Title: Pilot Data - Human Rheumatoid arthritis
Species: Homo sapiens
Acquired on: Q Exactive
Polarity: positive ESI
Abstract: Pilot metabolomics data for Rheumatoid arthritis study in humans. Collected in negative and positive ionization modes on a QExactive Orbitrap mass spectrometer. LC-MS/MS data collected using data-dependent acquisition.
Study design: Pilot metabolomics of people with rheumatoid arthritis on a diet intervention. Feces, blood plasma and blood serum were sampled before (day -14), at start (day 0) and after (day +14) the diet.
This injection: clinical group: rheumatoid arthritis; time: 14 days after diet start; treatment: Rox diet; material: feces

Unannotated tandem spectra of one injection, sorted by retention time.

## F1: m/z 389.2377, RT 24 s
strong (>30%): 84.0809 129.1022
medium (5-30%): 70.0655 72.0811 84.0446 86.0965 101.1072 147.0764 197.1286 240.1346 243.1345 258.1450
weak (<5%): 130.0497 371.2297

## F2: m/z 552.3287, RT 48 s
strong (>30%): 246.1013 381.2064 399.2169
medium (5-30%): 228.0909 363.1958
weak (<5%): 422.2350

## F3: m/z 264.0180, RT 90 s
strong (>30%): 238.0387 264.0181
medium (5-30%): 236.0235 256.0493

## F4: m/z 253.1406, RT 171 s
strong (>30%): 154.1226 253.1409
medium (5-30%): 228.0904 229.0940 233.1172 242.1224
weak (<5%): 193.1200 246.1007 247.1048 247.9485

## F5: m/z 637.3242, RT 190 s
strong (>30%): 343.1654 344.1729
medium (5-30%): 469.2569 637.3230
weak (<5%): 86.0965 271.1439

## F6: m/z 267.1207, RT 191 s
strong (>30%): 267.1205
medium (5-30%): 149.0963 189.0908 203.1071 221.1181
weak (<5%): 55.0186 101.0235 120.0813 203.0895 215.0447

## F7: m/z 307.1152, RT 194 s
strong (>30%): 307.1154
medium (5-30%): 55.0547 83.0855 86.0588 126.0911 145.9986 154.0861 164.0705 293.0611

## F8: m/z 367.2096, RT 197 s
strong (>30%): 367.2104
medium (5-30%): 86.0966 179.8406 306.2417 307.2484
weak (<5%): 69.0754

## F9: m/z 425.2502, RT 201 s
strong (>30%): 425.2511
medium (5-30%): 52.9446 86.0964 156.0113 350.0471 365.2303

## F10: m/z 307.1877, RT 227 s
strong (>30%): 307.1880
medium (5-30%): 50.9445 74.9846 160.0396 164.0704 289.1062 292.7004

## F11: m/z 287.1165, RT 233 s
strong (>30%): 269.1057 287.1161
medium (5-30%): 132.0422 251.0971

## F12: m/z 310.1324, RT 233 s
strong (>30%): 269.1061 287.1166 305.1273
medium (5-30%): 86.0955 126.0914 217.2374 251.0963
weak (<5%): 63.0671 229.8374 264.7446

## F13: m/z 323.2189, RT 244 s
strong (>30%): 323.2188
medium (5-30%): 72.9042 84.0806 126.0911 166.0868 168.8053 263.1952
weak (<5%): 62.9182 66.0086 97.1019 115.8533

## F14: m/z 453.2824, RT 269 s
strong (>30%): 453.2832
medium (5-30%): 59.0469 59.0497 70.0653 77.9518 105.8988 393.2609 450.5065

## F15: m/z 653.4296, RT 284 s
strong (>30%): 265.1476 323.1896 369.1951
medium (5-30%): 98.9753 267.1635 283.1583 341.2003
weak (<5%): 116.9862

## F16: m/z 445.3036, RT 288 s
strong (>30%): 285.2617 445.3026
medium (5-30%): 238.2526 239.2556 284.2584
weak (<5%): 70.0656 96.0798 153.1000

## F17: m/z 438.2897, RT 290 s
strong (>30%): 438.2900
medium (5-30%): 140.0340 378.2683
weak (<5%): 265.2671 336.2569 377.2656

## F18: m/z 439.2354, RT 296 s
strong (>30%): 98.9754 375.2208 393.2321
medium (5-30%): 116.9859 134.9962 214.1442 333.2101 335.1892 349.2042 351.2210 361.2044
weak (<5%): 196.1339 357.2096 439.2399

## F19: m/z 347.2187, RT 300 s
strong (>30%): 347.2206
medium (5-30%): 86.0963 95.0852 241.1340 248.0428

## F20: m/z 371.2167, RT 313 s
strong (>30%): 267.1633 371.2125
medium (5-30%): 56.9652 98.9754 115.0064 116.9858 133.0170 269.1790 285.1734 325.2054 343.2158
weak (<5%): 307.1944

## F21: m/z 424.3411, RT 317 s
strong (>30%): 72.0447 146.0812
medium (5-30%): 128.0706 424.3460

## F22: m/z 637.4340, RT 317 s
strong (>30%): 311.1895 329.1999
medium (5-30%): 86.0966 163.0181 200.1396 293.1778 311.2229 347.2117 366.3377 637.4355
weak (<5%): 165.1827 214.1447 345.6858

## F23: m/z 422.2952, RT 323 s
strong (>30%): 168.0327 422.2946

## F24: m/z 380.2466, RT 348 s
strong (>30%): 321.2102 339.2207 357.2314
medium (5-30%): 174.9900 185.0108 189.0056 199.0265 203.0213 339.1833
weak (<5%): 213.0416 337.1669 375.2428

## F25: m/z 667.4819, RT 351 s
strong (>30%): 321.2098 339.2207 345.2381 357.2313
medium (5-30%): 375.2412 667.4824

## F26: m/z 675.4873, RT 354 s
strong (>30%): 339.2208 357.2313
medium (5-30%): 321.2111 375.2417 399.2423

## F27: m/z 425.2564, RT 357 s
strong (>30%): 321.2102 379.2521
medium (5-30%): 98.9753 116.9862 323.2258 339.2216 425.2573

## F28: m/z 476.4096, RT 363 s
strong (>30%): 154.1228 172.1332 476.4128
medium (5-30%): 67.0546 81.0337 81.0699 95.0856 107.0856 109.1011 133.1016 137.0962 194.1546 212.1647 305.2854

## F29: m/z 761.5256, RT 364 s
strong (>30%): 98.9754 377.2366
medium (5-30%): 116.9860 134.9969 335.2264 359.2256 423.2417
weak (<5%): 363.2218

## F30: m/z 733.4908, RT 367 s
strong (>30%): 395.2094
medium (5-30%): 167.0358 171.0307 181.0526 195.0679 203.0215 213.0423 217.0370 227.0222 229.0378 241.0371 245.0325 255.0530 297.1001
